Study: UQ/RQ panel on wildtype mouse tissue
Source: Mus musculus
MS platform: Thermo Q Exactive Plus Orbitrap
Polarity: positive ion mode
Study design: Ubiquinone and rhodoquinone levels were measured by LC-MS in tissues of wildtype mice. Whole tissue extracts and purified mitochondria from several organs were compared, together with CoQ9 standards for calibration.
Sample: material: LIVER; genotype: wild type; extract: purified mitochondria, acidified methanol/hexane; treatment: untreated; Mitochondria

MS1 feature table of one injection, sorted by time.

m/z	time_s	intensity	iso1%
793.590	567	1.6e4	-
792.585	567	1.7e4	-
753.510	567	1.6e4	-
915.685	568	2.4e4	-
686.435	569	3.6e4	-
879.615	569	1.9e4	-
645.507	569	1.8e4	-
726.456	569	2.2e4	-
732.557	569	2.0e4	-
661.504	569	1.9e4	51
727.463	570	1.9e4	-
841.679	570	1.6e4	-
907.678	570	4.1e4	-
933.696	570	3.4e4	-
892.689	570	3.3e4	-
885.697	570	3.2e4	-
638.614	570	2.8e4	-
750.523	570	2.6e4	-
835.589	570	2.5e4	-
625.400	570	2.4e4	40
939.726	570	2.3e4	47
792.581	570	2.0e4	77
945.727	570	1.7e4	-
753.516	570	1.7e4	-
746.570	570	1.6e4	-
610.615	570	4.2e4	-
883.678	570	3.9e4	67
701.409	570	3.7e4	-
918.704	570	3.0e4	-
937.712	570	2.9e4	-
868.702	570	2.6e4	-
913.714	570	2.6e4	-
881.645	570	2.5e4	-
915.695	570	2.5e4	44
811.583	570	2.1e4	-
649.447	570	1.9e4	-
704.518	570	1.8e4	-
899.754	570	1.7e4	50
889.667	570	1.7e4	-
785.585	570	2.8e4	-
924.758	570	2.4e4	-
905.645	570	2.0e4	-
931.684	570	1.9e4	62
925.741	570	1.7e4	-
938.719	571	2.0e4	-
746.560	571	1.6e4	-
939.718	571	2.1e4	-
945.738	571	1.8e4	-
913.720	572	2.2e4	-
738.519	572	1.6e4	-
934.695	572	1.9e4	-
673.527	572	1.7e4	-
861.591	572	1.6e4	-
881.645	573	2.2e4	-
614.488	573	2.7e4	-
727.461	573	1.9e4	-
629.500	573	1.7e4	-
738.510	573	1.7e4	-
762.564	573	1.8e4	-
601.477	573	1.6e4	-
868.696	573	2.4e4	-
809.580	573	1.8e4	-
916.687	573	1.6e4	-
941.704	574	2.7e4	-
638.618	574	2.2e4	-
702.534	574	1.8e4	-
731.484	574	2.1e4	-
915.682	574	2.0e4	-
879.608	574	1.8e4	-
836.593	574	1.7e4	-
767.536	574	1.7e4	-
751.528	574	2.1e4	-
753.518	574	1.8e4	-
605.420	575	2.0e4	-
748.553	575	2.1e4	-
881.647	575	2.0e4	-
885.696	575	3.0e4	58
732.558	575	2.1e4	-
767.530	575	2.0e4	-
942.710	575	1.7e4	-
939.724	575	2.0e4	-
938.716	575	1.7e4	-
832.596	575	1.6e4	-
934.702	575	1.7e4	-
925.739	575	1.6e4	-
807.569	576	1.8e4	-
677.485	576	1.6e4	-
925.722	576	1.6e4	-
764.526	576	1.7e4	-
617.472	576	1.7e4	-
689.528	576	1.7e4	-
882.662	577	1.6e4	-
868.698	577	2.6e4	-
835.590	577	2.5e4	-
908.687	577	2.5e4	-
915.692	578	2.5e4	-
913.712	578	2.7e4	-
899.741	578	1.7e4	-
686.545	578	2.2e4	-
881.637	579	1.7e4	-
783.570	579	1.6e4	-
879.606	579	1.9e4	-
934.713	579	1.7e4	-
924.757	580	2.1e4	-
944.719	580	1.8e4	92
925.748	580	1.7e4	-
614.490	580	2.4e4	-
885.695	581	2.7e4	-
889.669	581	2.0e4	-
642.508	581	2.1e4	-
913.719	581	2.4e4	-
727.457	582	1.9e4	-
616.587	582	5.5e4	-
661.504	582	2.3e4	-
669.423	582	1.9e4	49
927.728	582	1.7e4	-
723.509	582	3.1e4	-
660.494	582	2.5e4	-
645.506	582	1.7e4	-
857.588	582	3.1e4	-
701.403	582	3.0e4	-
679.489	582	2.4e4	-
608.388	582	4.0e4	-
652.419	582	3.0e4	-
611.621	582	3.0e4	-
911.718	582	2.9e4	-
642.373	582	2.4e4	-
613.345	582	2.2e4	-
625.391	582	2.1e4	-
657.372	582	2.0e4	-
693.472	582	1.6e4	-
638.652	582	4.2e4	58
830.570	582	3.6e4	-
850.478	582	3.1e4	-
742.535	582	2.7e4	-
748.546	582	2.6e4	-
730.567	582	2.4e4	-
702.537	582	2.0e4	-
789.498	583	5.5e4	-
837.634	583	5.2e4	-
762.492	583	5.1e4	-
914.533	583	4.8e4	-
804.549	583	4.7e4	-
794.430	583	4.1e4	-
827.468	583	3.8e4	-
778.568	583	3.6e4	-
814.051	583	3.1e4	-
849.474	583	2.1e4	-
649.436	583	1.9e4	-
987.442	583	1.8e4	-
825.047	583	1.7e4	-
797.598	583	5.8e4	-
750.507	583	5.3e4	54
878.485	583	5.1e4	-
854.485	583	4.8e4	-
789.628	583	4.8e4	-
910.506	583	4.7e4	-
833.437	583	4.3e4	-
875.476	583	4.1e4	-
803.498	583	2.9e4	-
931.479	583	2.9e4	-
987.422	583	2.3e4	-
812.034	583	2.1e4	-
926.756	583	2.0e4	-
832.417	583	1.8e4	-
605.414	583	1.7e4	-
773.588	583	5.4e4	-
793.564	583	4.9e4	-
900.497	583	4.7e4	-
815.521	583	3.8e4	-
801.036	583	3.6e4	-
821.586	583	3.5e4	-
891.515	583	3.4e4	-
919.733	583	3.4e4	-
614.615	583	3.2e4	-
718.531	583	3.0e4	-
860.626	583	3.0e4	-
813.035	583	2.9e4	-
902.759	583	2.6e4	61
800.033	583	2.4e4	-
838.621	583	1.8e4	-
607.780	583	1.6e4	-
726.512	583	1.6e4	-
954.776	583	5.2e4	-
825.479	583	5.2e4	-
777.525	583	3.8e4	-
928.516	583	3.7e4	-
657.691	583	2.1e4	-
702.185	583	2.0e4	-
637.650	583	1.9e4	-
610.729	583	1.8e4	-
885.488	583	5.4e4	-
648.683	583	3.4e4	-
606.791	583	2.6e4	-
647.669	583	2.5e4	-
691.717	583	1.9e4	-
621.164	583	1.9e4	-
636.765	583	1.8e4	-
632.773	583	5.5e4	-
897.503	583	2.3e4	-
